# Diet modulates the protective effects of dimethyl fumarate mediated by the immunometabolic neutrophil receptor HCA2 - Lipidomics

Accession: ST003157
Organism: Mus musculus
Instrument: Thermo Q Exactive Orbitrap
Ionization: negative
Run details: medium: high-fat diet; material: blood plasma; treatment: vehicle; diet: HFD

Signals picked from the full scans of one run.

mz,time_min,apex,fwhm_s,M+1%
862.518,12.82,2.0e5,13,-
1867.153,12.82,1.5e5,20,-
1673.210,12.82,1.3e5,13,-
1540.167,12.86,7.5e5,17,97
794.571,12.86,6.4e5,17,44
361.164,12.86,5.7e5,70,21
1514.152,12.86,5.3e5,13,82
1608.150,12.86,3.6e5,13,117
888.534,12.86,2.5e5,25,66
1647.233,12.86,1.9e5,16,74
2518.776,12.86,1.8e5,13,-
1604.218,12.86,1.8e5,13,-
1591.240,12.86,1.6e5,20,96
1676.137,12.86,1.5e5,17,94
1617.255,12.86,1.5e5,13,-
1715.221,12.86,1.3e5,30,-
946.588,12.86,1.1e5,19,80
916.568,12.86,6.9e4,19,-
2475.798,12.93,8.0e5,13,136
2407.811,12.93,7.4e5,13,170
2543.784,12.93,5.8e5,13,128
876.634,12.93,5.3e5,20,54
894.621,12.93,4.9e5,20,56
914.612,12.93,4.8e5,26,59
849.595,12.93,4.3e5,26,51
2430.861,12.93,3.7e5,14,163
2611.768,12.93,3.4e5,16,141
2498.847,12.93,3.1e5,14,165
773.533,12.93,2.4e5,16,42
1030.555,12.93,1.8e5,26,48
1634.234,12.93,1.8e5,14,70
917.586,12.93,1.7e5,28,51
1486.901,12.93,1.7e5,13,100
2679.758,12.93,1.6e5,19,187
1814.145,12.93,1.6e5,22,83
962.569,12.93,1.5e5,19,63
1770.208,12.93,1.5e5,23,114
1746.152,12.93,1.5e5,22,117
1637.201,12.93,1.3e5,16,-
1659.228,12.93,1.3e5,23,107
1701.213,12.93,1.3e5,17,126
1131.600,12.93,1.2e5,16,61
834.697,12.93,1.1e5,16,-
1750.169,12.93,1.1e5,16,-
1727.215,12.93,1.0e5,13,92
2626.786,12.93,9.3e4,14,-
1619.197,12.93,8.4e4,20,-
2534.750,12.93,8.2e4,13,-
836.582,12.98,6.8e5,31,50
1779.243,12.98,6.8e5,17,130
971.664,12.98,4.7e5,14,57
870.622,12.98,3.5e5,19,-
869.677,12.98,2.8e5,17,48
2566.834,12.98,2.8e5,14,152
982.598,12.98,2.7e5,28,47
1251.789,12.98,2.2e5,14,81
832.715,12.98,2.0e5,23,-
1705.193,12.98,1.8e5,17,68
2703.808,12.98,1.7e5,17,100
2748.737,12.98,1.6e5,19,97
937.662,12.98,1.5e5,17,73
2634.824,12.98,1.5e5,14,173
899.688,12.98,1.3e5,17,-
1773.179,12.98,1.3e5,17,68
1838.201,12.98,1.2e5,19,132
1841.169,12.98,1.0e5,22,89
1633.222,12.98,9.9e4,17,-
840.574,12.98,9.8e4,31,-
2817.737,12.98,9.5e4,17,-
1884.134,12.98,7.6e4,22,-
1892.161,13.04,5.4e5,26,97
1847.227,13.04,4.3e5,17,102
890.569,13.04,3.9e5,26,41
1915.216,13.04,2.5e5,19,99
1906.184,13.04,1.5e5,15,72
1983.203,13.04,1.2e5,15,147
944.620,13.04,1.2e5,19,71
786.600,13.04,1.1e5,21,-
1882.129,13.04,1.0e5,22,-
2051.187,13.04,9.5e4,12,-
913.620,13.04,9.4e4,15,-
1974.164,13.04,9.2e4,15,106
1005.655,13.04,7.3e4,12,-
2043.154,13.04,6.2e4,12,-
1172.545,13.09,7.7e5,21,56
1059.622,13.09,5.4e5,22,63
1127.609,13.09,3.2e5,18,53
1960.148,13.09,3.1e5,26,117
958.556,13.09,3.0e5,28,48
1026.544,13.09,2.4e5,18,56
1050.586,13.09,2.4e5,30,62
1053.559,13.09,2.0e5,30,52
2028.133,13.09,2.0e5,18,108
1195.599,13.09,1.7e5,18,-
1094.528,13.09,1.7e5,27,55
1118.575,13.09,1.7e5,27,57
985.574,13.09,1.6e5,27,60
2096.122,13.09,1.3e5,11,115
1098.542,13.09,1.2e5,15,64
1254.551,13.09,1.1e5,23,61
1263.585,13.09,1.1e5,11,-
1121.547,13.09,1.0e5,23,-
1909.155,13.09,1.0e5,18,77
1012.609,13.09,9.9e4,25,-
2165.108,13.09,9.2e4,11,-
1080.598,13.09,7.8e4,22,-
908.640,13.14,7.1e5,18,57
1240.532,13.14,4.3e5,21,62
1308.520,13.14,2.7e5,17,55
1186.562,13.14,1.9e5,20,59
1376.507,13.14,1.7e5,14,51
764.526,13.14,1.6e5,11,-
982.691,13.14,1.4e5,11,-
1162.515,13.14,1.3e5,14,-
976.630,13.14,1.1e5,14,-
1444.494,13.14,1.1e5,17,-
1189.532,13.14,9.2e4,20,-
1166.530,13.14,9.0e4,17,-
1322.538,13.14,8.7e4,20,-
966.571,13.14,8.4e4,55,-
1298.492,13.14,7.4e4,14,-
1390.528,13.14,6.7e4,20,58
1257.517,13.14,5.6e4,23,-
922.583,13.14,5.4e4,49,-
826.644,13.18,8.0e5,14,52
1211.802,13.18,6.1e5,14,74
780.638,13.18,4.9e5,14,46
860.583,13.18,4.0e5,14,53
1165.795,13.18,4.0e5,14,65
718.541,13.18,2.2e5,11,-
1548.877,13.18,2.1e5,14,88
1279.789,13.18,1.5e5,11,60
1646.231,13.18,1.3e5,11,-
927.718,13.18,1.3e5,11,-
1782.209,13.18,1.2e5,11,95
1714.221,13.18,1.2e5,14,-
1230.501,13.18,8.3e4,20,-
1919.191,13.18,7.3e4,24,-
1987.171,13.18,5.5e4,11,-
899.586,13.18,5.3e4,72,-
709.554,13.23,1.8e5,11,-
1618.263,13.23,1.3e5,14,-
1685.243,13.23,1.2e5,37,101
1753.232,13.23,1.1e5,14,83
1584.156,13.23,1.1e5,11,-
1517.173,13.23,9.0e4,11,-
928.571,13.23,8.0e4,11,-
1821.216,13.23,7.4e4,14,114
786.526,13.23,7.2e4,14,-
1653.150,13.23,6.3e4,11,-
1852.200,13.23,6.1e4,11,-
2055.161,13.23,4.6e4,14,-
754.622,13.27,8.1e5,15,46
844.550,13.27,6.4e5,15,51
866.630,13.27,5.9e5,20,56
864.536,13.27,3.9e5,14,54
950.613,13.27,3.7e5,20,57
912.538,13.27,3.5e5,15,49
932.525,13.27,3.5e5,14,53
1018.602,13.27,2.3e5,20,60
980.525,13.27,2.2e5,15,50
1000.512,13.27,2.1e5,14,48
790.600,13.27,1.9e5,15,46
1086.589,13.27,1.5e5,20,51
1068.500,13.27,1.2e5,15,-
748.531,13.27,1.1e5,12,-
1154.577,13.27,1.0e5,19,70
1136.486,13.27,9.3e4,15,-
819.619,13.27,9.2e4,15,-
887.604,13.27,9.1e4,15,-
934.617,13.27,8.2e4,19,54
911.654,13.27,8.0e4,18,-
1023.582,13.27,7.8e4,18,48
1889.206,13.27,6.6e4,12,105
965.622,13.32,7.8e5,18,52
1033.610,13.32,5.4e5,18,57
1101.597,13.32,3.7e5,18,53
1169.586,13.32,2.5e5,19,58
777.474,13.32,2.2e5,9,-
767.445,13.32,1.9e5,9,-
1048.514,13.32,1.6e5,15,50
1237.572,13.32,1.6e5,19,59
1305.560,13.32,1.3e5,19,52
822.609,13.32,9.7e4,15,60
1116.501,13.32,9.5e4,12,-
843.665,13.32,8.1e4,12,-
1222.562,13.32,7.6e4,18,66
1184.489,13.32,7.2e4,12,-
979.641,13.32,7.0e4,18,-
955.592,13.32,6.1e4,18,88
1002.607,13.32,5.6e4,25,-
1047.627,13.32,5.6e4,15,-
1091.568,13.32,5.2e4,15,-
1183.603,13.32,4.7e4,16,-
1441.539,13.32,4.6e4,18,-
1251.587,13.32,4.3e4,19,-
1070.595,13.32,4.3e4,15,-
1102.546,13.32,4.0e4,89,-
1319.577,13.32,3.9e4,14,-
1159.560,13.32,3.8e4,18,-
948.521,13.38,3.6e5,16,45
1016.509,13.38,2.4e5,16,48
1152.484,13.38,1.3e5,13,49
1373.549,13.38,7.9e4,19,-
881.681,13.38,5.7e4,18,-
635.507,13.38,5.4e4,19,-
880.534,13.43,4.3e5,14,51
1084.496,13.43,1.4e5,13,57
824.621,13.43,1.1e5,29,49
1220.470,13.43,7.9e4,13,-
688.592,13.43,6.5e4,12,-
1288.459,13.43,4.5e4,12,-
642.586,13.43,4.1e4,10,-
838.601,13.48,6.7e5,17,47
1468.894,13.48,4.6e5,17,83
722.517,13.48,3.7e5,14,43
1456.894,13.48,2.7e5,14,89
940.684,13.48,2.4e5,14,56
906.588,13.48,1.4e5,14,52
934.661,13.48,8.6e4,17,58
790.579,13.48,7.9e4,8,-
974.577,13.48,7.6e4,14,69
1042.565,13.48,6.3e4,14,54
1110.553,13.48,4.4e4,8,64
842.632,13.51,6.8e5,16,50
920.649,13.51,4.4e5,13,51
869.651,13.51,4.2e5,16,44
868.648,13.51,2.5e5,22,-
896.688,13.51,1.7e5,11,53
1381.862,13.51,1.2e5,14,68
988.637,13.51,1.1e5,13,59
1008.673,13.51,8.6e4,11,42
1100.840,13.51,6.5e4,11,55
1449.851,13.51,5.5e4,13,81
812.585,13.51,4.7e4,15,-
866.676,13.51,4.4e4,10,-
1525.882,13.51,4.1e4,8,-
910.619,13.51,4.0e4,13,-
962.661,13.51,3.9e4,13,-
1144.648,13.51,3.9e4,8,-
1494.910,13.54,1.5e5,13,96
498.786,13.54,6.6e4,24,-
821.618,13.54,6.2e4,29,-
512.801,13.54,5.8e4,24,-
918.663,13.54,5.6e4,17,59
525.433,13.54,4.8e4,19,-
854.557,13.54,4.1e4,10,-
786.570,13.57,2.3e5,14,51
529.465,13.57,1.3e5,13,36
894.665,13.57,9.7e4,20,58
612.560,13.57,5.7e4,13,-
832.549,13.61,4.6e4,12,-
967.704,13.61,4.0e4,25,-
1062.590,13.64,6.3e5,20,60
1130.577,13.64,4.9e5,18,56
1198.565,13.64,3.6e5,18,64
1266.551,13.64,2.4e5,18,66
764.564,13.64,2.3e5,13,52
1402.525,13.64,1.3e5,20,56
1052.561,13.64,1.0e5,22,-
1470.514,13.64,9.5e4,20,60
848.599,13.64,9.1e4,15,-
916.587,13.64,8.3e4,18,-
984.575,13.64,7.9e4,20,-
1188.534,13.64,7.7e4,18,-
1034.739,13.64,6.2e4,14,70
1280.568,13.64,6.1e4,22,70
1079.580,13.64,5.8e4,22,63
1215.554,13.64,5.5e4,19,65
1256.520,13.64,5.4e4,17,-
1011.594,13.64,4.7e4,17,65
875.620,13.64,4.6e4,34,57
1190.539,13.64,4.6e4,24,-
1484.535,13.64,4.1e4,14,-
858.540,13.64,4.0e4,11,-
1066.565,13.64,3.9e4,15,55
798.606,13.69,5.6e5,20,49
609.560,13.69,5.5e5,11,40
862.600,13.69,4.1e5,18,55
563.554,13.69,2.3e5,11,43
1334.539,13.69,1.9e5,18,63
626.551,13.69,1.4e5,11,43
599.531,13.69,1.2e5,11,44
1120.547,13.69,9.1e4,18,-
930.588,13.69,8.8e4,18,56
1212.582,13.69,8.0e4,15,53
1076.606,13.69,7.5e4,15,63
1144.593,13.69,7.0e4,18,62
872.642,13.69,7.0e4,20,54
1538.502,13.69,6.3e4,18,76
998.577,13.69,6.0e4,15,50
1008.620,13.69,5.5e4,24,58
1147.566,13.69,5.4e4,22,-
1606.491,13.69,4.4e4,17,-
1416.544,13.69,4.4e4,15,75
1392.495,13.69,4.4e4,20,-
1283.542,13.69,4.2e4,22,71
1672.251,13.69,4.1e4,9,94
902.654,13.69,3.8e4,12,-
794.575,13.72,1.3e5,14,39
1348.557,13.72,5.9e4,14,53
805.648,13.72,5.4e4,18,-
1324.507,13.72,5.3e4,32,65
854.633,13.72,5.0e4,14,-
1258.522,13.72,4.3e4,15,-
653.587,13.72,3.9e4,9,-
896.642,13.76,8.3e4,20,-
1355.847,13.76,7.3e4,16,79
1011.665,13.76,5.1e4,14,-
875.690,13.80,3.9e5,16,54
904.572,13.80,2.7e5,16,57
890.633,13.80,1.5e5,20,56
972.561,13.80,1.5e5,16,51
1040.549,13.80,9.4e4,16,67
943.676,13.80,8.6e4,14,62
1108.537,13.80,7.6e4,14,-
1510.902,13.80,5.7e4,13,93
1176.524,13.80,5.0e4,12,-
1079.650,13.80,4.3e4,10,-
780.639,13.85,7.9e5,14,49
783.641,13.85,4.5e5,16,52
979.639,13.85,4.1e5,17,59
754.579,13.85,3.8e5,16,48
816.617,13.85,2.4e5,14,51
1115.615,13.85,2.1e5,17,60
870.673,13.85,1.5e5,9,46
894.629,13.85,1.5e5,11,61
1646.979,13.85,1.4e5,14,87
822.567,13.85,8.2e4,11,59
1387.873,13.85,7.7e4,11,81
636.596,13.85,5.7e4,11,-
1639.870,13.85,5.1e4,11,-
1387.565,13.85,4.9e4,20,-
2283.512,13.85,4.5e4,11,-
890.558,13.85,4.0e4,15,-
911.652,13.88,7.1e5,16,52
1604.868,13.88,6.8e5,15,87
1008.725,13.88,4.1e5,13,57
1672.857,13.88,3.0e5,15,95
1047.628,13.88,2.8e5,17,59
962.719,13.88,1.9e5,11,64
1183.602,13.88,1.5e5,17,56
1740.845,13.88,1.2e5,15,103
1469.395,13.88,1.2e5,8,54
1076.713,13.88,1.1e5,13,76
926.918,13.88,1.1e5,13,83
1251.589,13.88,1.1e5,19,59
1503.388,13.88,1.0e5,11,94
1537.383,13.88,9.6e4,11,-
673.577,13.88,9.5e4,10,41
1319.578,13.88,8.6e4,20,49
762.568,13.88,8.2e4,17,42
892.924,13.88,7.9e4,11,73
1571.376,13.88,7.6e4,9,100
932.709,13.88,7.4e4,8,57
1550.896,13.88,7.2e4,15,94
1024.659,13.88,7.2e4,10,37
1618.886,13.88,6.9e4,13,72
1808.832,13.88,6.3e4,13,96
700.614,13.88,6.0e4,8,-
1061.640,13.88,5.6e4,20,53
1129.630,13.88,4.6e4,25,-
1028.900,13.88,4.1e4,13,94
858.929,13.88,3.9e4,8,-
1594.837,13.88,3.9e4,11,82
1662.831,13.88,3.9e4,13,88
610.581,13.91,5.4e5,13,44
656.587,13.91,3.8e5,13,42
857.680,13.91,2.8e5,30,45
956.670,13.91,2.2e5,13,55
878.653,13.91,2.1e5,13,55
698.516,13.91,1.4e5,13,37
905.673,13.91,1.1e5,8,59
646.557,13.91,1.1e5,10,33
925.668,13.91,8.7e4,30,-
960.913,13.91,6.5e4,16,94
994.906,13.91,5.5e4,13,96
904.766,13.91,5.1e4,8,-
1686.872,13.91,5.1e4,10,-
736.568,13.91,4.8e4,13,-
1144.700,13.91,4.5e4,10,-
1876.817,13.91,4.4e4,9,-
1136.863,13.91,4.2e4,8,-
1452.901,13.95,1.3e5,15,91
916.685,13.95,5.6e4,11,-
1219.810,13.95,4.0e4,11,96
695.550,13.98,4.3e4,11,-
846.567,14.01,5.8e5,11,48
849.675,14.01,4.9e5,16,52
788.585,14.01,3.6e5,16,50
914.556,14.01,3.1e5,16,57
982.544,14.01,2.7e5,13,56
1050.532,14.01,2.0e5,11,47
828.595,14.01,1.8e5,13,-
918.664,14.01,1.0e5,18,50
985.649,14.01,7.3e4,13,68
789.651,14.01,6.5e4,16,47
856.572,14.01,6.1e4,14,72
1568.907,14.01,5.8e4,11,77
896.586,14.01,5.4e4,11,-
